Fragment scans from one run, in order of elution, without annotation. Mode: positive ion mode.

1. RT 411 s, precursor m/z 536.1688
536.1660;100, 299.0619;76, 281.0508;44, 503.1072;39, 519.1394;29, 415.0366;27, 344.9759;14, 149.0455;9, 359.0275;9, 147.0662;7

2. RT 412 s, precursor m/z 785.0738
774.6016;100, 184.0736;30

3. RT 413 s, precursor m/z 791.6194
791.6160;100, 785.5848;91, 184.0733;19, 786.6008;11, 784.5855;11, 186.0774;8, 185.0767;7, 774.5990;3, 187.0814;3

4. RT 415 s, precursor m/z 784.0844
750.5432;100, 387.2904;34, 184.0732;24, 364.2623;13, 609.5279;8, 185.0771;3, 603.5341;2

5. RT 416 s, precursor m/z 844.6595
786.6026;100, 844.6558;19, 184.0740;11, 783.5729;4

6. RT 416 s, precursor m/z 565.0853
371.0551;100, 195.0359;33, 329.0081;14, 565.0833;7, 310.9983;5, 268.9503;4, 353.0431;3, 294.9996;2

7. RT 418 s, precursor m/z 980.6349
786.6034;100, 980.6334;34, 809.5903;18, 184.0737;8, 750.5154;3, 626.5234;2

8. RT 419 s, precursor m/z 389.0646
195.0368;100, 371.0556;22, 116.9685;11, 389.0645;5, 329.0070;2

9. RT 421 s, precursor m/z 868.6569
810.6016;100, 824.6181;80, 868.6558;22, 184.0734;21

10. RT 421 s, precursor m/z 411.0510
217.0174;100, 195.0358;88, 411.0457;10

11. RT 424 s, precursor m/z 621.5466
264.2685;100, 621.5475;93, 534.5256;60, 616.1780;22, 282.2811;12, 252.2682;8, 552.5386;8, 516.5143;6, 504.5243;3, 565.2495;3

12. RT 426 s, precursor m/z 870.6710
812.6192;100, 837.6238;39, 184.0734;31, 870.6714;19, 185.0766;4

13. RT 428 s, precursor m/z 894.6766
836.6193;100, 858.6017;71, 894.6710;21, 799.5251;21, 675.5329;21, 184.0732;9, 800.6255;2

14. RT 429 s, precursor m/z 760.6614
184.0739;100, 185.0764;4, 758.1779;2

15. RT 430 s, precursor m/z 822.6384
822.6301;100, 764.6095;35, 798.6299;18, 184.0736;14, 763.5266;5, 763.6053;5, 798.5438;4, 639.5325;3, 794.6003;3, 784.5826;2

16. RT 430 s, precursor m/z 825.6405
822.6318;100, 184.0736;59, 764.6100;32, 185.0767;8, 763.5276;6, 639.5331;5, 763.6070;5, 784.5862;4, 823.0015;3, 798.6270;2

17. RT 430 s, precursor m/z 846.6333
825.6230;100, 846.6320;98, 788.6194;56, 184.0733;24, 822.6343;5, 663.5346;4, 787.5295;4

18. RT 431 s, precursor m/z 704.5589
704.5573;100, 563.5403;94, 184.0739;12, 57.0793;3

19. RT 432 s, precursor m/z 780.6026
639.5634;100, 184.0736;68, 762.6008;67, 638.5583;13, 637.5554;8, 510.3589;2, 492.3448;2

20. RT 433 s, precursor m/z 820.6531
762.6012;100, 184.0730;21, 785.6481;17, 785.5955;13, 726.5137;3, 602.5174;2

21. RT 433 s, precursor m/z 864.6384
762.6004;100, 864.6474;74, 820.6252;52, 184.0729;27, 785.5913;3

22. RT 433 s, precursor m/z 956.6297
762.6022;100, 864.6456;29, 956.6306;27, 184.0731;11, 820.6222;5

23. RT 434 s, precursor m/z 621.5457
605.3168;100, 279.1149;64, 223.0519;27, 621.5475;26, 271.2066;18, 335.1775;14, 297.1259;9, 215.1440;9, 343.0869;8, 493.1902;7

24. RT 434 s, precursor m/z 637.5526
637.5565;100, 621.5470;74, 605.3168;69, 621.3123;22, 279.1142;20, 509.1849;7, 549.2513;7, 223.0525;7, 297.1216;5, 271.2076;5

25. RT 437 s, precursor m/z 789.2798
184.0732;100, 185.0759;22, 787.1274;9, 752.5604;7, 86.0977;3, 361.2758;3, 125.0002;3, 786.1240;2, 524.3722;2, 392.2947;2

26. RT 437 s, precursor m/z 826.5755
184.0734;100, 811.6104;74, 811.6667;63, 752.5301;25, 628.5370;25, 767.4987;19, 606.5540;10, 627.5328;5, 793.6535;4, 185.0760;3

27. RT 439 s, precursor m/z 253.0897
195.0356;100, 59.0632;44, 116.9681;38, 253.0880;5, 134.9783;3, 152.9891;2, 88.9367;2

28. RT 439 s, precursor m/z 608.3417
280.1182;100, 281.1225;72, 279.1157;72, 336.1824;47, 337.1850;46, 223.0531;35, 272.2100;34, 224.0570;28, 271.2068;22, 338.1877;20

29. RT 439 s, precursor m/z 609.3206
607.3246;100, 609.3253;42, 280.1179;24, 281.1219;17, 337.1873;15, 336.1833;13, 282.1248;10, 279.1142;10, 224.0538;9, 225.0582;8

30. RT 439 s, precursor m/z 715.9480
608.3267;100, 607.3226;60, 599.5040;57, 337.2739;50, 634.5402;48, 617.5156;45, 339.2883;41, 609.3259;36, 506.3611;30, 335.2589;22

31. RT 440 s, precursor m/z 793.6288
791.6305;100, 793.6310;23, 184.0737;15, 185.0769;5, 186.0782;4, 790.6263;3

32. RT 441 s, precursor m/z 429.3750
195.0360;100, 237.0830;44, 429.3763;21, 165.0903;13, 371.0626;4, 163.1124;2, 152.9881;2

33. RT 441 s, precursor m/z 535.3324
195.0354;100, 429.3758;75, 237.0831;59, 535.3378;54, 165.0902;17, 429.2953;9, 475.3008;9, 264.2710;9, 363.1583;8, 235.0564;4

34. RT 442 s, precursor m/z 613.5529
576.5713;100, 613.5576;70, 264.2697;66, 535.3320;49, 429.3750;37, 195.0346;24, 576.4091;21, 237.0833;17, 558.5397;16, 195.1245;14

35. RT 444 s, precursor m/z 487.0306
217.0179;100, 445.0230;49, 427.0130;45, 259.0669;28, 232.9837;18, 259.1675;17, 324.9055;16, 487.0339;13, 342.9124;12, 218.0221;9

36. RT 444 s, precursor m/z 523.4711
445.0236;100, 523.4731;94, 217.0191;68, 427.0124;38, 259.0644;24, 269.0025;21, 487.0352;20, 342.9201;20, 250.9968;14, 259.1660;10

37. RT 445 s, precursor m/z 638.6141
605.3169;100, 638.6088;78, 279.1150;15, 311.2958;12, 283.2638;12, 335.1783;9, 223.0536;5, 271.2064;5, 217.0174;4, 297.1281;3

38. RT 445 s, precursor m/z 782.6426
184.0733;100, 638.6093;90, 764.6409;52, 605.3165;34, 602.5889;24, 723.4956;19, 588.5327;16, 599.5013;13, 311.2967;13, 264.2691;12

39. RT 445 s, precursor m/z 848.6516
848.6535;100, 782.5716;100, 184.0732;23, 790.6230;21, 764.6409;7, 723.4958;3, 789.6216;3, 599.5016;3, 602.5884;3, 588.5322;3

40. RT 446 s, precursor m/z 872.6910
814.6343;100, 848.6537;85, 872.6844;26, 782.5715;22, 184.0734;21, 790.6216;18, 848.5637;7, 789.6185;3

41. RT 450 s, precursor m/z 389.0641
195.0367;100, 371.0559;27, 116.9687;13, 389.0664;7, 329.0084;3, 134.9785;3, 152.9895;2

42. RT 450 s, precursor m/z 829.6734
799.6704;100, 829.6811;38, 184.0733;23, 618.0068;10, 812.0395;5, 441.9859;2

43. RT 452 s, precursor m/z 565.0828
371.0558;100, 195.0365;23, 329.0084;13, 565.0840;7, 310.9981;5, 268.9508;3, 353.0448;2

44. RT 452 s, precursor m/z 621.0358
621.0423;100, 371.0554;73, 445.0231;62, 603.0299;52, 427.0141;35, 195.0368;17, 329.0079;12, 342.9196;11, 360.9276;6, 565.0854;6

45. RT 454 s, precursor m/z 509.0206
195.0361;100, 237.0834;40, 448.9936;18, 467.0052;2

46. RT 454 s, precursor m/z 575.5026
575.5054;100, 195.0361;27, 448.9930;22, 237.0827;14, 509.0176;4, 290.9865;2, 272.9789;2, 467.0081;2, 509.3014;1, 263.2373;1

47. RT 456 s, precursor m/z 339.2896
339.2898;100, 217.0184;55, 259.0660;23, 218.0236;7, 259.1707;4, 135.1188;3, 83.0885;3, 158.0125;3, 274.9749;2, 97.0999;2

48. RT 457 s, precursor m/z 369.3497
339.2917;100, 369.3527;33, 217.0190;32, 259.0673;12, 147.1176;5, 149.1350;4, 218.0246;4, 265.2549;3, 274.9743;3, 135.1179;3

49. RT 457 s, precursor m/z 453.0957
259.0651;100, 339.2919;79, 217.0193;51, 369.3533;50, 453.0939;28, 218.0184;5, 369.1586;5, 243.2078;3, 161.1346;3, 147.1162;3

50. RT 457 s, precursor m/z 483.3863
483.3886;100, 259.0651;82, 339.2877;43, 217.0170;38, 369.3542;21, 453.0923;15, 199.1141;12, 117.0378;11, 427.3601;5, 369.3329;4

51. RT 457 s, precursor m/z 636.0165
483.3869;100, 618.0115;59, 441.9890;53, 259.0660;47, 339.2922;34, 636.0206;30, 217.0173;18, 453.0953;13, 601.5225;12, 369.3522;11

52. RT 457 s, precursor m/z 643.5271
643.5207;100, 483.3889;12, 441.9867;10, 339.2908;8, 618.0037;8, 259.0649;3, 636.0160;3, 287.2373;3, 357.8932;2, 337.2740;2

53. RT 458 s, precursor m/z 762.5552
663.4555;100, 184.0735;85, 665.5107;48, 607.3922;41, 665.4633;41, 551.3275;29, 495.2654;28, 643.5221;11, 680.4885;7, 609.3994;7

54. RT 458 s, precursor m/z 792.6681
762.6023;100, 184.0737;18, 663.4564;11, 607.3925;6, 665.5002;5, 665.4612;4, 495.2701;3, 551.3299;3

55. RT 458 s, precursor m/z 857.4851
846.6403;100, 857.4865;32, 195.0359;18, 802.6357;13, 184.0741;11, 802.5809;9, 788.6200;8, 787.5628;7, 792.6645;6, 762.5955;3

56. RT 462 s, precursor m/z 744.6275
591.5699;100, 732.5897;74, 744.6235;36, 601.5192;29, 730.5795;26, 184.0732;15, 339.2906;10, 392.2935;9, 619.5237;8, 589.5541;5

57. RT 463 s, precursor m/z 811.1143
750.5773;100, 184.0729;63, 626.5823;59, 751.5803;57, 617.1769;44, 627.5892;36, 809.5804;12, 616.1769;8, 668.5994;6, 648.6306;5

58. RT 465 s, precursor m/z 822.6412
822.6396;100, 790.6337;35, 184.0735;25, 809.6514;1, 763.5677;1, 820.0369;1

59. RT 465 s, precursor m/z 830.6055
822.6397;100, 830.5967;69, 184.0732;10, 790.6350;6, 787.5526;4, 385.2748;4, 446.3392;2, 771.4983;2, 689.5827;2

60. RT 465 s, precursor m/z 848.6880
790.6337;100, 184.0734;58, 830.5953;57, 822.6412;24, 789.5698;8, 787.5534;4, 845.9684;3, 385.2764;2

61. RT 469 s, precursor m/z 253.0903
195.0368;100, 59.0643;39, 116.9690;35, 253.0894;8, 134.9787;3, 152.9892;2, 88.9380;2

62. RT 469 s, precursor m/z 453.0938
195.0363;100, 259.0659;61, 217.0183;23, 453.0967;12, 253.0903;11

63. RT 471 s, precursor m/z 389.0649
195.0365;100, 371.0560;22, 116.9689;15, 389.0654;6, 134.9788;3, 152.9891;2, 329.0096;2

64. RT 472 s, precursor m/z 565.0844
371.0559;100, 551.5051;69, 195.0358;24, 329.0076;12, 551.6357;10, 565.0845;6, 310.9984;4, 268.9505;2, 353.0450;2

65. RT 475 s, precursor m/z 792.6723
792.6662;100, 784.5983;58, 643.6006;25, 766.6528;24, 782.5779;19, 264.2686;13, 184.0735;9, 641.5855;8, 604.6021;8, 612.6079;5

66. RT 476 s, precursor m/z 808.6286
804.5746;100, 800.6512;81, 667.6028;62, 804.6855;58, 184.0728;34, 792.6656;17, 749.5098;17, 625.5175;15, 745.4792;8, 621.4882;8

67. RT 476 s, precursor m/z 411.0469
217.0185;100, 411.0479;17, 313.2749;13, 369.3531;6

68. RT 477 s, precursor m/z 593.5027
217.0181;100, 551.5056;81, 593.5026;70, 411.0457;28, 313.2748;24, 195.0340;4, 569.3760;4, 369.3510;4, 569.3101;3, 239.2424;2

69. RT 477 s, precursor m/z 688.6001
653.5719;100, 688.5955;89, 671.5656;50, 339.2906;46, 577.5199;38, 389.3058;24, 313.2744;19, 595.5291;15, 415.3429;12, 579.5373;12

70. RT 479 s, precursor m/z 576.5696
237.0838;100, 195.0364;82, 576.5678;13, 264.2693;8, 431.1111;5, 558.5674;4, 236.2397;4

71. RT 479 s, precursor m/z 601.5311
601.5352;100, 237.0823;58, 195.0358;40, 576.5765;21, 264.2692;17, 576.5461;8, 236.2356;7, 576.4045;5, 576.5211;3, 431.1339;3

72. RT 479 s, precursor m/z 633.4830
601.5371;100, 633.4836;76, 237.0815;21, 576.5698;15, 195.0352;13, 576.4108;6, 264.2705;5, 236.2384;3, 631.4952;2

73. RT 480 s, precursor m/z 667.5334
643.5270;100, 667.5267;17, 339.2885;6, 662.5734;3, 341.3057;3

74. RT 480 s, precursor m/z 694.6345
579.5340;100, 643.5261;97, 667.5270;30, 667.6414;28, 311.2949;6, 694.6279;5, 339.2884;5, 634.4777;5, 312.2976;4, 662.5771;4

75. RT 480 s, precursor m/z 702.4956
579.5374;100, 694.5643;66, 699.4962;60, 617.5106;44, 643.5286;43, 601.5266;21, 667.6409;15, 702.4897;14, 667.5248;11, 667.5474;6

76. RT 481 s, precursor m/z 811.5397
801.6856;100, 184.0732;46, 617.5098;13, 217.0178;6, 617.1799;5, 793.6719;4, 811.5300;3, 783.6696;2

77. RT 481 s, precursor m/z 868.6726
811.6053;100, 868.6808;76, 801.6816;46, 184.0731;22, 617.5142;12, 617.1799;7, 811.2163;6, 810.6005;5, 217.0179;4, 793.6802;4

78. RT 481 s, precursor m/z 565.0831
371.0555;100, 195.0359;24, 329.0084;13, 565.0836;8, 310.9974;5, 268.9492;3, 353.0438;2

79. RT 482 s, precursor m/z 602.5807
371.0546;100, 195.0360;24, 602.5861;18, 329.0085;15, 565.0860;8, 262.2529;6, 310.9982;5, 268.9512;3, 264.2679;3, 353.0448;3

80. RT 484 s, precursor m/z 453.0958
259.0648;100, 217.0176;34, 453.0943;22

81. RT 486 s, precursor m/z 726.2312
684.2033;100, 429.0901;23, 359.0281;13, 355.0708;9, 666.0038;4, 726.2271;3, 644.5298;3, 239.0951;3, 299.0623;3

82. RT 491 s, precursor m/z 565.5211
565.5211;100, 371.0552;77, 195.0356;19, 329.0078;10, 310.9977;3, 475.4149;3, 419.3523;3, 268.9485;2, 353.0433;2, 548.5043;2

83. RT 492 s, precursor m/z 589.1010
565.5201;100, 371.0553;59, 395.0735;43, 195.0354;14, 201.0439;13, 329.0080;9, 219.0546;8, 565.0817;6, 589.1036;5, 310.9974;5

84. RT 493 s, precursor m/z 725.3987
605.5135;100, 725.3988;65, 565.5243;21, 217.0187;18, 411.0502;18, 605.3203;15, 665.0034;8, 605.0668;7, 429.0484;5, 587.0591;5

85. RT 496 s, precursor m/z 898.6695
815.7051;100, 184.0733;44, 898.6684;33, 797.6936;4, 838.6886;4, 839.5982;4

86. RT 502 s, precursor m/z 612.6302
579.5364;100, 341.3064;15, 313.2749;14

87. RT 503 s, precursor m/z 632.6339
579.5340;100, 632.6307;89, 264.2693;32, 313.2749;8, 265.2726;8, 341.3048;7, 614.6197;6, 577.5168;5, 612.5569;4, 612.6100;4

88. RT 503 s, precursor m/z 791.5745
195.0362;100, 632.6301;50, 579.5386;20, 791.5813;14, 264.2691;13, 184.0737;8, 265.2736;4, 614.6198;3, 282.2796;2

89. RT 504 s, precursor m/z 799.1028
411.0478;100, 217.0179;53, 605.0764;31, 791.6345;15, 799.1067;12, 195.0359;9, 587.0593;6, 632.6299;4, 393.0364;3

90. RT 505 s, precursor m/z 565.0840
371.0552;100, 195.0363;50, 329.0079;13, 565.0857;6, 310.9962;5, 353.0446;3, 268.9506;2

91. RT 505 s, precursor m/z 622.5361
622.5384;100, 604.6038;88, 264.2692;41, 371.0554;35, 195.0362;11, 586.5906;9, 329.0072;6, 282.2797;5, 252.2689;4, 310.9970;2

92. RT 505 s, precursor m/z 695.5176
695.5157;100, 670.6124;81, 635.4928;32, 681.6028;24, 580.5388;16, 323.2256;11, 341.2361;7, 295.1949;6, 341.3051;5, 313.2060;4

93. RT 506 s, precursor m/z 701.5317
619.5281;100, 695.5157;99, 701.5304;55, 670.6121;45, 635.4935;44, 580.5379;17, 341.2365;17, 681.6053;12, 313.2057;10, 323.2274;9

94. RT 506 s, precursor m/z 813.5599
813.5601;100, 619.5292;79, 721.5976;76, 788.6180;66, 217.0179;62, 184.0730;19, 795.6912;3, 672.6386;3

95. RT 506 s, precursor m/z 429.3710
429.3759;100, 165.0912;52, 371.0567;29, 219.1369;15, 195.0368;14, 163.1119;14, 235.0687;11, 201.1307;11, 310.9956;9, 177.0931;9

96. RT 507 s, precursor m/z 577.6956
429.3745;100, 165.0902;33, 195.0352;22, 371.0500;18, 205.1288;13, 219.1423;7, 163.1137;6, 177.0914;5, 329.0082;5, 429.2347;4

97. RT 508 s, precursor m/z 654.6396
630.6208;100, 645.5425;67, 264.2690;56, 654.6396;25, 648.6348;15, 648.5615;14, 612.6125;12, 282.2787;8, 252.2682;5, 636.6352;5

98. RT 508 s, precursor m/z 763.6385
763.6337;100, 630.6193;24, 696.5200;18, 654.6410;16, 645.5452;10, 59.0626;10, 636.4960;9, 696.6472;8, 581.5408;6, 264.2686;5

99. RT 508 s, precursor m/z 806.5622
763.6320;100, 806.5713;43, 630.6163;15, 696.5229;12, 184.0731;10, 645.5451;8, 654.6389;8, 696.6413;5, 636.4937;4, 581.5402;3

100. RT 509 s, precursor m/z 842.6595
829.7195;100, 184.0727;26, 806.5674;11, 763.6379;10, 195.0366;6, 618.0059;4, 842.6634;4, 829.5245;2

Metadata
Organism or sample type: Mus musculus
Material: plasma
Time: 10.4 months of age
Method: QTOF positive mode
Treatment: western diet (maternal)
Study: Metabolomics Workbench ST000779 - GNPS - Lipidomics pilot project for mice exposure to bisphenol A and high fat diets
